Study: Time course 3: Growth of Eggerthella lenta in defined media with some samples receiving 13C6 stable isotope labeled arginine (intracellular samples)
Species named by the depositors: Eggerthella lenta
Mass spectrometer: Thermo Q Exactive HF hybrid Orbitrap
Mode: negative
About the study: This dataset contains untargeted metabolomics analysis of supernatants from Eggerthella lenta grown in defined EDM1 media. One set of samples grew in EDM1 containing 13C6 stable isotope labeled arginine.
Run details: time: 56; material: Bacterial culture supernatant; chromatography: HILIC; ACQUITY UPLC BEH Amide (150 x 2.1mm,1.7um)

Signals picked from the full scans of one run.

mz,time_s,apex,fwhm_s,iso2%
102.9569,468,4.8e4,27,-
91.0202,468,4.6e4,11,-
100.9530,468,3.6e4,6,-
472.8345,468,2.4e4,20,-
396.8916,468,2.1e4,12,-
98.9069,468,1.9e4,9,-
117.0558,468,1.8e4,21,-
61.9797,468,1.5e4,3,-
232.9447,468,1.4e4,17,-
322.9142,468,1.4e4,9,-
116.9973,468,1.3e4,3,-
112.0404,468,1.3e4,22,-
189.9213,469,1.8e4,24,-
343.8939,469,1.4e4,23,-
111.0200,470,1.2e5,12,-
175.0183,470,7.6e4,4,-
252.9037,470,2.0e4,25,-
316.8748,470,1.3e4,12,-
115.9427,471,6.7e4,12,-
195.9059,471,6.2e4,26,-
61.9792,471,2.8e4,18,-
259.9961,471,2.1e4,4,-
236.9531,471,1.9e4,13,-
165.0226,471,1.8e4,28,-
164.8976,473,1.7e4,24,-
174.8872,473,1.5e4,21,-
115.8975,473,9.4e4,5,-
403.8788,473,1.6e4,23,-
121.9046,473,1.5e4,20,-
118.9242,474,8.6e4,11,-
165.8945,474,4.7e4,27,-
119.9076,474,4.3e4,26,-
328.9041,474,2.8e4,25,-
148.9188,474,2.0e4,30,-
353.8964,474,1.3e4,13,-
98.9393,475,1.7e5,24,-
136.8917,475,1.3e5,20,-
114.9341,475,1.0e5,13,-
312.8365,475,6.3e4,13,-
229.9011,475,5.9e4,23,-
100.9531,475,5.1e4,5,-
200.8590,475,3.1e4,20,-
212.9110,475,2.3e4,20,-
100.9376,475,2.2e4,17,-
132.9002,475,2.1e4,20,-
229.8745,475,1.7e4,24,-
146.9345,475,1.6e4,9,-
163.8975,476,1.4e5,26,-
201.9062,476,6.8e4,24,-
184.9160,476,6.2e4,27,-
144.9566,476,4.4e4,8,-
216.8539,476,4.2e4,53,-
144.8929,476,3.6e4,5,-
256.8465,476,3.2e4,22,-
192.9115,476,2.7e4,20,-
238.1142,476,5.9e4,4,-
116.9308,476,3.1e4,6,-
237.1108,476,1.5e4,4,-
199.9694,477,6.3e4,4,-
260.9163,477,2.5e4,23,-
111.0200,478,1.1e5,6,-
183.9344,478,1.8e4,10,-
196.9030,478,1.7e4,42,-
215.8687,478,1.6e4,24,-
116.9335,478,1.5e4,10,-
101.9341,479,2.0e5,4,-
135.8948,480,4.9e4,20,-
244.8490,480,1.3e4,15,-
217.8657,480,1.3e4,23,-
335.8913,481,5.0e4,24,-
267.8483,481,1.8e4,18,-
142.9818,481,1.8e4,34,-
217.8542,481,1.4e4,14,-
177.9032,482,1.2e5,26,-
111.0200,482,1.2e5,7,-
115.8983,482,7.9e4,10,-
90.9878,482,5.3e4,22,-
161.9137,482,4.6e4,18,-
207.9313,482,3.2e4,47,-
199.8512,482,3.1e4,20,-
239.9033,482,2.9e4,25,-
100.9299,482,1.9e4,14,-
206.9060,482,1.7e4,23,-
189.9317,482,1.7e4,28,-
137.8919,482,1.6e4,21,-
185.9114,482,1.5e4,20,-
130.0510,482,1.4e5,10,-
273.8913,482,8.4e4,24,-
215.8769,482,6.7e4,16,-
100.9155,482,5.2e4,12,-
102.9488,482,4.4e4,27,-
233.9708,482,3.5e4,4,-
285.9088,482,3.4e4,26,-
178.9033,482,2.6e4,26,-
288.0558,482,2.0e4,2,-
237.8714,482,1.6e4,20,-
156.0126,482,1.5e4,59,-
274.8912,482,1.5e4,23,-
212.0197,482,1.4e4,22,-
160.9356,483,7.4e4,22,-
118.9269,483,5.5e4,47,-
116.9525,483,3.3e4,7,-
264.8822,483,1.5e4,23,-
130.0874,483,1.9e5,22,-
91.0202,483,5.2e4,10,-
96.9602,483,3.7e4,6,-
144.9301,483,1.8e4,8,-
170.8710,483,1.4e4,22,-
182.8967,483,1.4e4,10,-
116.9338,483,1.3e4,7,-
240.9112,483,1.3e4,20,-
214.8799,484,2.9e4,17,-
224.9087,484,2.4e4,24,-
231.9268,484,2.4e4,6,-
275.9063,484,1.6e4,19,-
96.9697,485,1.1e5,21,-
144.9433,485,1.7e4,56,-
90.9885,486,4.5e4,12,-
207.9187,486,3.9e4,20,-
265.8512,486,3.2e4,15,-
153.8686,486,2.4e4,15,-
209.9192,486,1.7e4,8,-
100.9302,486,1.6e4,14,-
90.9993,486,1.5e4,6,-
197.8901,486,1.4e4,15,-
194.8978,486,1.3e4,23,-
243.8995,487,2.3e4,5,-
90.9336,487,2.1e4,26,-
367.9068,487,2.0e4,15,-
155.8658,487,1.6e4,17,-
136.9099,487,1.6e4,24,-
259.8166,487,1.3e4,11,-
119.9470,487,6.7e4,25,-
115.8969,487,5.4e4,10,-
188.9334,487,3.1e4,27,-
136.8630,487,2.7e4,26,-
325.8626,487,2.3e4,21,-
317.8306,487,2.1e4,8,-
408.8239,487,1.8e4,21,-
349.8676,487,1.7e4,17,-
196.8773,487,1.5e4,13,-
100.9382,487,1.4e4,5,-
160.8422,487,1.3e4,11,-
194.9243,488,2.8e4,26,-
275.8800,488,2.1e4,21,-
159.8870,488,1.7e4,9,-
226.9094,488,1.6e4,7,-
132.8679,489,8.2e4,26,-
192.9289,489,7.0e4,28,-
134.8652,489,5.8e4,26,-
180.8997,489,4.6e4,24,-
257.8195,489,3.2e4,10,-
294.8312,489,3.1e4,20,-
192.9002,489,3.1e4,24,-
255.8225,489,3.0e4,12,-
219.8456,489,2.1e4,9,-
315.8336,489,2.0e4,15,-
187.8611,489,2.0e4,7,-
148.9702,489,2.0e4,25,-
386.8418,489,2.0e4,22,-
146.9325,489,1.9e4,24,-
169.8341,489,1.9e4,6,-
388.8419,489,1.4e4,12,-
167.8368,489,1.4e4,6,-
170.8334,489,1.4e4,7,-
213.8799,489,1.5e5,18,-
336.8593,489,1.5e4,10,-
221.8426,489,1.4e4,16,-
212.0170,489,1.3e4,8,-
147.9631,489,1.3e4,18,-
189.9971,490,1.3e4,4,-
101.9338,491,1.9e5,9,-
114.9341,491,9.7e4,46,-
257.9689,491,7.8e4,7,-
202.9291,491,6.7e4,43,-
187.1088,491,3.7e4,4,-
178.0067,491,3.5e4,6,-
188.8878,491,2.8e4,9,-
325.9564,491,2.4e4,7,-
184.8898,491,2.2e4,9,-
271.0161,491,1.7e4,7,-
302.0213,492,2.0e5,3,-
105.0194,492,1.4e5,6,-
327.0788,492,1.4e5,5,-
181.0926,492,8.0e4,5,-
203.9368,492,5.7e4,6,-
189.9404,492,5.1e4,6,-
395.0664,492,4.9e4,6,-
201.9732,492,4.4e4,6,-
262.9734,492,4.3e4,7,-
410.0869,492,4.3e4,3,-
249.9422,492,3.7e4,6,-
359.0163,492,3.6e4,5,-
325.9975,492,3.5e4,3,-
116.9509,492,3.3e4,29,-
326.9667,492,3.0e4,7,-
267.9529,492,2.8e4,4,-
304.0529,492,2.7e4,3,-
293.1762,492,2.7e4,13,-
285.9377,492,2.6e4,3,-
412.0876,492,2.2e4,3,-
332.0322,492,2.1e4,3,-
247.9902,492,1.9e4,8,-
214.0389,492,1.8e4,6,-
72.9932,492,1.8e4,6,-
84.9387,492,1.7e4,8,-
165.0192,492,1.6e4,6,-
468.1196,492,1.6e4,3,-
243.9974,492,1.6e4,7,-
243.9239,492,1.6e4,7,-
85.9466,492,1.4e4,8,-
293.0290,492,1.4e4,3,-
354.0242,492,1.3e4,5,-
96.9697,492,1.6e5,18,-
155.9759,492,1.2e5,4,-
304.9847,492,1.1e5,3,-
173.9864,492,1.0e5,4,-
68.9958,492,9.2e4,55,-
409.0792,492,7.9e4,3,-
72.0092,492,7.4e4,4,-
378.0376,492,7.1e4,3,-
240.0208,492,6.5e4,3,-
256.9848,492,5.5e4,3,-
119.0479,492,5.4e4,3,-
147.0300,492,4.0e4,5,-
178.1100,492,3.5e4,3,-
291.9364,492,3.4e4,3,-
275.0655,492,3.3e4,4,-
431.0615,492,2.9e4,4,-
80.9749,492,2.5e4,5,-
180.0893,492,2.5e4,5,-
288.9366,492,2.4e4,3,-
296.9616,492,2.2e4,6,-
272.9949,492,2.1e4,3,-
114.9494,492,1.6e4,7,-
192.8905,492,1.5e4,10,-
212.1341,492,1.4e4,7,-
156.9760,492,1.3e4,4,-
138.9707,493,1.3e5,3,-
176.0097,493,9.2e4,8,-
291.0296,493,7.3e4,5,-
405.0218,493,7.2e4,6,22
327.0056,493,6.4e4,5,-
478.0746,493,5.7e4,4,-
142.9439,493,4.5e4,6,-
292.0164,493,2.6e4,4,-
341.0302,493,2.6e4,4,-
149.0455,493,2.3e4,4,-
216.0279,493,2.3e4,5,-
84.0091,493,2.2e4,7,-
546.0620,493,2.0e4,4,-
137.0834,493,2.0e4,5,-
156.9836,493,1.8e4,4,-
422.0119,493,1.7e4,6,-
233.1548,493,1.5e4,58,-
98.9544,493,1.5e4,12,-
209.9443,493,1.4e4,6,-
103.0402,493,1.4e4,23,-
188.9417,494,1.8e5,7,-
231.8669,494,1.1e5,7,-
186.9339,494,1.1e5,7,-
185.9474,494,1.0e5,7,-
299.9193,494,8.1e4,37,-
157.9313,494,7.1e4,6,-
238.0099,494,6.6e4,6,-
143.9520,494,4.7e4,6,-
221.9029,494,4.2e4,4,-
362.8758,494,3.1e4,7,-
305.9976,494,2.5e4,7,-
231.9494,494,2.5e4,7,-
202.0125,494,2.1e4,7,-
427.0035,494,1.9e4,6,-
329.0033,494,1.9e4,5,-
389.0058,494,1.8e4,4,-
63.9926,494,1.5e4,36,-
130.0510,494,1.4e5,5,-
254.0260,494,1.3e5,8,-
171.9470,494,4.3e4,50,-
322.0133,494,4.0e4,9,-
263.9817,494,3.6e4,6,-
116.9054,494,3.4e4,21,-
100.9532,494,2.3e4,12,-
187.8948,494,2.3e4,7,-
143.9157,494,2.1e4,41,-
270.9430,494,1.8e4,7,-
257.8568,494,1.8e4,3,-
186.8881,494,1.5e4,10,-
339.0039,494,1.4e4,8,-
89.0245,495,1.8e5,22,-
90.9877,495,5.6e4,22,-
207.9470,495,3.7e4,7,-
331.9690,495,2.9e4,6,-
285.9634,495,2.8e4,6,-
159.9392,495,2.1e4,45,-
265.9816,495,2.1e4,8,-
358.0085,495,2.0e4,6,-
158.9392,495,1.9e4,14,-
147.9271,495,1.8e4,50,-
212.0180,495,1.6e4,20,-
165.0751,495,1.4e4,20,-
111.0200,496,1.2e5,10,-
312.9562,496,1.9e4,9,-
178.9033,496,1.9e4,20,-
177.9032,497,1.0e5,21,-
316.9095,497,3.9e4,22,-
140.9862,497,3.6e4,43,-
294.8312,497,2.3e4,6,-
353.9510,497,2.1e4,6,-
159.0776,497,1.5e5,4,-
160.0809,497,5.8e4,4,-
144.9541,497,2.3e4,6,-
229.9011,498,2.7e4,4,-
240.8711,498,2.2e4,22,-
390.0010,498,1.3e4,4,-
274.8912,499,2.4e4,10,-
238.8702,499,1.9e4,35,-
132.9002,499,1.5e4,19,-
113.0087,499,1.4e4,22,-
273.8913,499,7.6e4,21,-
219.9553,499,6.3e4,4,-
156.9472,499,3.3e4,3,-
173.0932,500,1.8e5,3,-
278.0353,500,1.4e5,3,-
177.1066,500,1.1e5,4,-
231.9269,500,1.0e5,9,-
136.0994,500,8.9e4,4,-
379.2095,500,8.0e4,3,-
231.9955,500,7.0e4,8,-
314.0851,500,6.7e4,4,-
324.0405,500,4.6e4,4,-
236.0685,500,4.1e4,4,-
318.0280,500,3.3e4,4,-
392.0282,500,3.0e4,4,-
298.0689,500,2.9e4,4,-
276.0872,500,2.7e4,3,-
319.1503,500,2.5e4,3,-
133.1168,500,1.9e4,3,-
231.9143,500,1.9e4,5,-
241.0810,500,1.8e4,4,-
147.0001,500,1.7e4,13,-
179.1070,500,1.6e4,3,-
331.0752,500,1.6e4,3,-
116.9240,500,1.4e4,18,-
136.8917,501,7.1e4,21,-
245.1145,501,5.5e4,4,-
231.8704,501,5.3e4,6,-
91.0204,501,4.6e4,16,-
115.8990,501,3.5e4,8,-
116.9065,501,2.2e4,15,-
234.8724,501,2.0e4,21,-
100.9159,501,1.9e4,14,-
382.0728,501,1.9e4,4,-
237.8713,501,1.7e4,21,-
212.0209,501,1.4e4,4,-
189.9318,502,1.4e4,18,-
387.1148,502,7.9e4,4,-
404.1051,502,6.7e4,4,-
192.9002,502,3.0e4,13,-
377.0862,502,2.3e4,4,-
239.9034,502,1.9e4,20,-
386.8420,502,1.4e4,14,-
89.0245,503,1.7e5,8,-
180.9731,503,4.2e4,14,-
367.9069,503,1.9e4,13,-
135.0107,503,1.4e4,35,-
146.9732,503,1.4e4,6,-
146.9718,503,1.3e4,6,-
113.9263,504,1.2e5,14,-
180.8997,504,4.0e4,14,-
121.9441,504,2.4e4,15,-
275.8800,504,1.7e4,14,-
182.8967,504,1.5e4,12,-
254.9268,504,1.4e4,13,-
136.9099,504,1.4e4,12,-
161.9137,505,3.6e4,21,-
199.8512,505,3.5e4,19,-
189.8581,505,2.6e4,12,-
160.8421,505,2.6e4,16,-
221.8426,505,1.5e4,12,-
215.8769,505,7.8e4,19,-
339.0813,505,7.4e4,3,-
257.8195,505,7.3e4,7,-
255.8224,505,7.3e4,7,-
340.0846,505,5.7e4,3,-
214.8800,505,5.2e4,14,-
315.8336,505,3.6e4,9,-
231.8645,505,3.4e4,7,-
153.8686,505,3.3e4,12,-
417.0249,505,3.2e4,3,-
317.8305,505,2.9e4,11,-
418.0277,505,2.7e4,3,-
259.8165,505,2.5e4,6,-
219.8457,505,2.0e4,12,-
325.0177,505,2.0e4,4,-
439.0065,505,2.0e4,4,-
407.0691,505,1.6e4,3,-
211.8856,505,1.5e4,10,-
187.8611,506,4.2e4,12,-
162.8391,506,2.9e4,13,-
285.9089,506,2.3e4,20,-
